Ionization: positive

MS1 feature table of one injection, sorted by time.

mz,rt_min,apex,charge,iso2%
141.958,2.01,1.5e4,-,-
177.955,2.01,8.2e3,-,-
116.070,2.01,3.2e3,-,-
198.939,2.02,1.9e4,-,-
88.022,2.02,1.3e4,-,-
273.955,2.02,1.2e4,-,-
318.876,2.02,1.1e4,-,-
387.180,2.02,1.0e4,-,-
77.038,2.02,9.4e3,-,-
231.907,2.02,9.0e3,-,-
86.095,2.02,4.3e3,-,-
158.027,2.02,2.4e4,-,-
128.019,2.02,1.5e4,-,-
153.039,2.02,9.9e3,-,-
330.164,2.02,8.9e3,-,-
291.070,2.02,8.6e3,-,-
158.961,2.02,6.0e3,-,-
332.100,2.02,5.8e3,-,-
154.990,2.02,5.5e3,-,-
151.033,2.02,4.8e3,-,-
202.013,2.02,4.4e3,-,-
203.034,2.02,4.2e3,-,-
236.995,2.02,4.2e3,-,-
232.110,2.02,4.0e3,-,-
195.961,2.02,3.3e3,-,-
324.058,2.03,1.5e4,-,-
176.043,2.03,6.8e3,-,-
403.715,2.03,5.8e3,-,-
159.968,2.03,4.7e3,-,-
154.061,2.03,4.4e3,-,-
220.023,2.03,3.5e3,-,-
427.223,2.04,1.2e4,2,-
248.059,2.04,6.3e3,-,-
245.128,2.04,1.4e4,-,-
306.122,2.04,6.8e3,-,-
218.151,2.04,5.4e3,-,-
390.185,2.04,5.4e3,1,-
134.117,2.04,5.1e3,-,-
260.024,2.04,3.1e3,-,-
298.129,2.05,2.3e4,1,-
262.107,2.05,6.8e3,-,-
476.117,2.05,5.9e3,1,-
234.112,2.05,4.8e3,-,-
213.124,2.05,4.8e3,-,-
187.056,2.05,3.4e3,-,-
189.103,2.05,2.0e4,-,-
203.032,2.05,4.1e3,-,-
195.965,2.05,3.5e3,-,-
383.200,2.06,8.8e3,-,-
289.035,2.06,7.9e3,-,-
141.001,2.06,7.3e3,-,-
251.078,2.06,5.2e3,-,-
278.034,2.06,4.7e3,-,-
222.095,2.06,4.6e3,-,-
182.080,2.06,3.3e3,-,-
216.089,2.06,3.3e3,-,-
523.125,2.06,3.1e3,-,-
126.990,2.06,4.3e3,-,-
295.128,2.07,1.1e4,-,-
281.123,2.07,6.8e3,-,-
603.153,2.07,5.6e3,-,-
358.695,2.07,5.3e3,-,-
284.126,2.07,3.4e3,-,-
321.056,2.07,7.9e3,-,-
492.113,2.07,6.0e3,-,-
190.052,2.07,5.5e3,-,-
205.098,2.08,5.0e3,-,-
341.059,2.08,4.1e3,-,-
333.159,2.08,3.2e3,-,-
207.149,2.08,1.2e4,1,-
257.975,2.08,4.7e3,-,-
427.141,2.09,5.4e3,-,-
194.153,2.09,6.0e3,-,-
237.002,2.09,4.1e3,-,-
306.090,2.09,3.6e3,-,-
604.138,2.10,1.3e4,1,-
302.190,2.10,4.2e3,-,-
564.130,2.10,1.8e4,1,-
301.544,2.10,1.1e4,2,-
242.100,2.11,1.9e4,-,-
258.064,2.11,1.9e4,-,-
236.073,2.11,6.3e3,-,-
277.038,2.11,6.2e3,-,-
233.077,2.11,5.7e3,-,-
150.052,2.11,7.3e3,-,-
138.543,2.11,6.8e3,-,-
299.091,2.11,5.4e3,-,-
317.100,2.11,3.5e3,-,-
129.537,2.12,5.3e3,-,-
320.138,2.12,3.7e3,-,-
393.233,2.12,3.5e3,-,-
170.081,2.12,1.7e4,-,-
203.116,2.12,7.1e3,-,-
225.158,2.13,1.6e4,1,-
219.111,2.13,1.0e4,-,-
588.143,2.13,6.9e3,-,-
367.706,2.13,5.9e3,-,-
367.954,2.13,4.3e3,-,-
313.549,2.13,4.1e3,-,-
489.935,2.13,3.8e3,-,-
252.071,2.13,8.5e3,-,-
285.145,2.13,4.4e3,-,-
316.052,2.13,4.0e3,-,-
189.122,2.13,3.7e3,-,-
385.114,2.14,6.4e3,-,-
289.153,2.15,1.4e4,1,-
197.172,2.15,9.9e3,-,-
290.945,2.15,5.7e3,-,-
176.553,2.15,4.4e3,-,-
136.072,2.15,3.2e3,-,-
279.096,2.15,7.3e3,-,-
295.090,2.15,6.9e3,-,-
165.046,2.15,6.6e3,-,-
112.006,2.15,3.4e3,-,-
128.019,2.16,1.4e4,-,-
236.070,2.16,5.9e3,-,-
195.965,2.16,3.5e3,-,-
201.122,2.16,3.3e3,-,-
367.197,2.16,3.2e3,-,-
160.987,2.16,1.2e4,-,-
272.933,2.16,6.2e3,-,-
118.122,2.16,5.6e3,-,-
330.165,2.17,1.7e4,-,-
197.128,2.17,1.5e4,-,-
276.143,2.17,6.7e3,-,-
298.041,2.17,5.8e3,-,-
101.950,2.17,3.8e3,-,-
222.113,2.17,3.4e3,-,-
149.105,2.17,1.8e4,1,-
130.966,2.17,1.5e4,-,-
255.945,2.17,1.0e4,-,-
390.543,2.17,8.5e3,3,-
401.212,2.17,6.5e3,3,-
231.110,2.17,6.4e3,-,-
243.133,2.17,4.0e3,-,-
390.203,2.18,1.8e4,3,-
191.117,2.18,1.4e4,1,-
273.142,2.18,5.5e3,-,-
139.987,2.18,4.4e3,-,-
584.797,2.18,4.2e3,2,-
384.205,2.18,4.1e3,-,-
176.110,2.18,3.4e3,-,-
235.144,2.18,1.1e4,-,-
253.154,2.18,1.1e4,-,-
139.018,2.18,8.5e3,-,-
302.120,2.18,4.1e3,-,-
408.881,2.19,1.2e4,3,-
404.144,2.19,9.8e3,1,-
357.210,2.19,7.4e3,1,-
202.013,2.19,4.9e3,-,-
195.149,2.19,2.3e4,-,-
113.963,2.19,2.2e4,1,-
203.024,2.19,9.0e3,-,-
368.121,2.19,7.5e3,-,-
357.214,2.19,5.8e3,-,-
317.169,2.19,3.7e3,3,-
207.110,2.20,2.0e4,1,-
304.160,2.20,1.5e4,-,-
279.092,2.20,7.3e3,-,-
282.133,2.20,4.9e3,-,-
236.999,2.20,4.6e3,-,-
132.101,2.20,3.5e3,-,-
543.278,2.21,5.1e3,-,-
163.123,2.21,5.0e3,-,-
334.160,2.22,8.8e3,1,-
247.128,2.22,7.7e3,-,-
173.082,2.22,4.3e3,-,-
195.966,2.22,3.3e3,-,-
381.723,2.22,3.2e3,-,-
142.976,2.22,2.3e4,-,-
344.180,2.22,1.5e4,-,-
183.148,2.22,8.0e3,-,-
517.267,2.22,5.6e3,-,-
359.258,2.22,4.1e3,-,-
147.035,2.22,3.5e3,-,-
340.221,2.23,6.7e3,1,-
384.179,2.23,5.1e3,2,-
218.974,2.23,4.5e3,-,-
278.058,2.23,9.4e3,-,-
239.174,2.23,3.4e3,-,-
319.162,2.23,3.3e3,-,-
302.194,2.24,1.6e4,1,-
485.355,2.24,1.0e4,1,-
139.123,2.24,8.3e3,-,-
399.236,2.24,1.6e4,1,-
151.034,2.24,5.7e3,-,-
272.169,2.24,3.7e3,-,-
167.013,2.25,1.4e4,-,-
216.086,2.25,7.9e3,-,-
169.045,2.25,4.4e3,-,-
70.013,2.26,5.2e3,-,-
210.060,2.26,4.3e3,-,-
129.979,2.26,4.1e3,-,-
276.099,2.26,1.4e4,-,-
255.942,2.26,1.0e4,-,-
270.191,2.26,4.8e3,-,-
218.977,2.26,4.5e3,-,-
168.024,2.26,3.5e3,-,-
90.527,2.26,3.2e3,-,-
184.002,2.27,1.0e4,-,-
